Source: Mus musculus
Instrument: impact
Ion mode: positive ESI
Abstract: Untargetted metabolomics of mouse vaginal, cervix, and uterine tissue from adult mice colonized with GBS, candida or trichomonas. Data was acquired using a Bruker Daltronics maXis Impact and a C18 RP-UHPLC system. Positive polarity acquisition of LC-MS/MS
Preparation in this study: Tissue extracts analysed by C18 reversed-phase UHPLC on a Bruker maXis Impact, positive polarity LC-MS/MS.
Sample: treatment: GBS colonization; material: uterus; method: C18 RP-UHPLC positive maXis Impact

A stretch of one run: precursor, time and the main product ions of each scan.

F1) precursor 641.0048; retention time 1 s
strong (>30%): 602.023
medium (5-30%): 540.010 582.022 603.026 604.036 637.974 641.004

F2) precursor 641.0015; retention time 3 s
strong (>30%): 602.023
medium (5-30%): 518.009 540.011 582.010 603.026 637.972 641.009

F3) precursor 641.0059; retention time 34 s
strong (>30%): 602.023
medium (5-30%): 518.006 540.009 582.018 603.027 637.978 641.010

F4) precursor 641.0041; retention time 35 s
strong (>30%): 602.024
medium (5-30%): 456.000 518.005 540.002 582.016 603.023 622.037 641.002
weak (<5%): 604.015

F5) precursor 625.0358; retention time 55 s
strong (>30%): 622.029
medium (5-30%): 540.005 623.032
weak (<5%): 475.993 477.988 558.016

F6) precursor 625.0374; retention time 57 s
strong (>30%): 622.029
medium (5-30%): 540.006 623.032
weak (<5%): 475.992 477.990 558.016

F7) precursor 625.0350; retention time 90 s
strong (>30%): 622.029
medium (5-30%): 540.005 623.032
weak (<5%): 477.990 558.017

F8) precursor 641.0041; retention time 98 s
strong (>30%): 602.021
medium (5-30%): 455.988 518.005 540.011 582.017 603.028 622.025 637.974

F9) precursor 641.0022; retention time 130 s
strong (>30%): 602.023
medium (5-30%): 539.996 562.016 582.001 603.030 604.032 641.006
weak (<5%): 622.028

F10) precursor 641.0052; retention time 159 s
strong (>30%): 602.022
medium (5-30%): 540.005 562.006 582.014 603.025 622.020
weak (<5%): 455.990 518.004 637.965 641.004

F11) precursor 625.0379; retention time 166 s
strong (>30%): 622.029
medium (5-30%): 540.006 623.032
weak (<5%): 477.988 558.016

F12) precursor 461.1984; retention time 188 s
strong (>30%): 459.184 461.198
weak (<5%): 110.074 129.101

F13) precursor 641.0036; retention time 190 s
strong (>30%): 602.023
medium (5-30%): 110.073 129.102 427.242 562.008 582.024 603.022 622.025 637.969 641.001

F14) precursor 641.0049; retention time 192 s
strong (>30%): 602.022
medium (5-30%): 70.069 129.101 393.967 540.005 582.012 603.022 637.982 641.004

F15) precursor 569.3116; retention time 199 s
strong (>30%): 569.314
medium (5-30%): 129.103 155.067 566.330 567.335
weak (<5%): 525.785

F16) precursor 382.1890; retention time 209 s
strong (>30%): 379.681 382.190
medium (5-30%): 176.106 277.094 313.205 331.174 331.208 380.188

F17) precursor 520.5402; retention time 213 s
strong (>30%): 86.100 129.102 517.223 518.232

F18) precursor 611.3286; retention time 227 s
strong (>30%): 608.316 611.327
medium (5-30%): 608.818 609.322
weak (<5%): 89.061 129.102 133.084 349.178 586.807 609.818

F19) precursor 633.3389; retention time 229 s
strong (>30%): 633.341
medium (5-30%): 630.330 630.832 631.336
weak (<5%): 87.046 89.062 129.102 133.085 481.262 631.836

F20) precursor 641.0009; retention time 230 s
strong (>30%): 333.062
medium (5-30%): 86.097 89.061 120.082 129.102 133.085 182.082 334.064 602.025 603.028

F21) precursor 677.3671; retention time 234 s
strong (>30%): 677.366
medium (5-30%): 133.086 674.357 674.861 675.363
weak (<5%): 89.062 177.112 437.236 525.281 675.862

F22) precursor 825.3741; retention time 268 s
strong (>30%): 825.375
medium (5-30%): 86.098 120.081 129.100 155.071
weak (<5%): 110.072 173.085 185.125 205.132 823.387

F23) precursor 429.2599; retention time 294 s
strong (>30%): 133.065 355.263 429.263
medium (5-30%): 135.118

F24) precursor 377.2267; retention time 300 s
strong (>30%): 377.222
medium (5-30%): 375.211
weak (<5%): 285.135 303.146 329.124 332.219

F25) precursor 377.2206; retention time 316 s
strong (>30%): 377.221
medium (5-30%): 375.212

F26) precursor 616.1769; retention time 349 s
strong (>30%): 557.164 616.177
medium (5-30%): 540.012 558.016 558.171 614.183
weak (<5%): 393.973 455.984 475.993 477.985

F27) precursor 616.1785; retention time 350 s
strong (>30%): 557.163 616.177
medium (5-30%): 393.973 477.985 540.006 558.163 614.181
weak (<5%): 475.998 558.015 559.169

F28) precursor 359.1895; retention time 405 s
strong (>30%): 341.180 359.189
medium (5-30%): 97.968 110.976 128.988 203.057 247.060 254.080 267.090 342.182

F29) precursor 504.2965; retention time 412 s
strong (>30%): 283.262
medium (5-30%): 102.092 284.266 380.311 504.297
weak (<5%): 142.083 222.039

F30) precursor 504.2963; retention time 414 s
strong (>30%): 283.263
medium (5-30%): 102.092 284.266 380.310 504.297
weak (<5%): 283.214 285.270 381.312

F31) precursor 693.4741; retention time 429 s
strong (>30%): 184.073 693.477
medium (5-30%): 185.077
weak (<5%): 226.951

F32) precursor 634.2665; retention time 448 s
strong (>30%): 311.294 510.283 634.265
medium (5-30%): 142.939 204.029 312.297 368.350 511.288
weak (<5%): 313.299 369.354

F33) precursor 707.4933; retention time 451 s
strong (>30%): 707.493
medium (5-30%): 184.071 311.295 504.266
weak (<5%): 216.925 312.304 522.275 532.330 628.243 646.263

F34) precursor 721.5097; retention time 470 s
strong (>30%): 721.509
medium (5-30%): 184.073
weak (<5%): 299.197 519.257

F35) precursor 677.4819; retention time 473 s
strong (>30%): 677.481
medium (5-30%): 184.074

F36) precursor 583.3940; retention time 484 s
strong (>30%): 583.393
medium (5-30%): 519.268
weak (<5%): 184.074 184.888 558.014

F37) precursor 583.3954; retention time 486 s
strong (>30%): 583.394
weak (<5%): 226.951 519.268 558.021

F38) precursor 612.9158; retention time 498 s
strong (>30%): 612.416 612.917
medium (5-30%): 612.851
weak (<5%): 613.342

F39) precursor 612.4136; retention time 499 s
strong (>30%): 612.414
weak (<5%): 184.883

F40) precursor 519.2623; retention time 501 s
strong (>30%): 519.263
medium (5-30%): 270.318

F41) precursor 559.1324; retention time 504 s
strong (>30%): 559.130
medium (5-30%): 184.887
weak (<5%): 158.963 252.879

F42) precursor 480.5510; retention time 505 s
strong (>30%): 480.549
medium (5-30%): 142.939 184.892
weak (<5%): 184.074

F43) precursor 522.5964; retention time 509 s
strong (>30%): 522.599
medium (5-30%): 184.073 252.877 483.234 519.260
weak (<5%): 520.262

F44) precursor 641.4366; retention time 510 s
strong (>30%): 641.435
weak (<5%): 184.888

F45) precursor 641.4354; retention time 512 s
strong (>30%): 641.436
weak (<5%): 175.132 184.072

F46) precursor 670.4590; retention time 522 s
strong (>30%): 670.456
medium (5-30%): 226.952 622.035
weak (<5%): 117.091 158.967 184.071 352.834 447.296

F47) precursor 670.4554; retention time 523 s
strong (>30%): 670.460
weak (<5%): 90.977 129.990 184.075 226.954 352.835 389.251 622.033 623.035

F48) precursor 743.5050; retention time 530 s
strong (>30%): 184.074 743.510
medium (5-30%): 158.961 185.077 200.955 226.955 265.962 603.539

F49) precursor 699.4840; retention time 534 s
strong (>30%): 699.477
medium (5-30%): 158.962 184.073 226.948 339.291 362.923
weak (<5%): 90.976

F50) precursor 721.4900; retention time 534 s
strong (>30%): 184.072 721.494
medium (5-30%): 129.989 158.963 184.887 216.917 226.952 252.876 320.867 451.246

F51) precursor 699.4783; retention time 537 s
strong (>30%): 699.478
medium (5-30%): 226.951
weak (<5%): 90.978 117.090 158.963 184.073 184.887 362.926 664.938 665.445

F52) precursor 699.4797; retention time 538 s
strong (>30%): 699.479
medium (5-30%): 226.951
weak (<5%): 117.090 157.103 158.965 184.071 447.297 448.291 664.453 664.935

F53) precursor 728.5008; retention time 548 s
strong (>30%): 728.497
medium (5-30%): 184.074 226.950 320.862
weak (<5%): 90.979 158.960 252.874 291.218 388.845 456.835

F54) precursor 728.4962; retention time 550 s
strong (>30%): 728.497
weak (<5%): 175.132 184.072 184.885 226.950 252.875 320.862 388.848 505.330 563.374

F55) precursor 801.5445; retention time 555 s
strong (>30%): 184.073 226.950 801.542
medium (5-30%): 158.962 195.006 265.961 362.924 430.907
weak (<5%): 798.004 799.546

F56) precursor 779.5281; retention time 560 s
strong (>30%): 779.530
medium (5-30%): 146.983 158.962 184.072 200.951 226.949 723.489 776.177 776.503 776.835

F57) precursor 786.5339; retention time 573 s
strong (>30%): 786.536
medium (5-30%): 158.964 184.072 226.948
weak (<5%): 90.976 216.919 252.874 320.862 388.842 783.558

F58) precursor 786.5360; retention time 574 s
strong (>30%): 786.533
medium (5-30%): 184.070 226.947
weak (<5%): 158.963 185.071 186.118 216.919 378.816 388.850 447.291

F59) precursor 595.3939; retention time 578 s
strong (>30%): 158.963 252.873 595.391
medium (5-30%): 90.977 129.987 184.886 216.920 226.947 320.862 346.782

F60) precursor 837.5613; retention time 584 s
strong (>30%): 226.948 362.921 430.902 837.566
medium (5-30%): 90.976 158.961 265.958 294.936 498.889 834.513
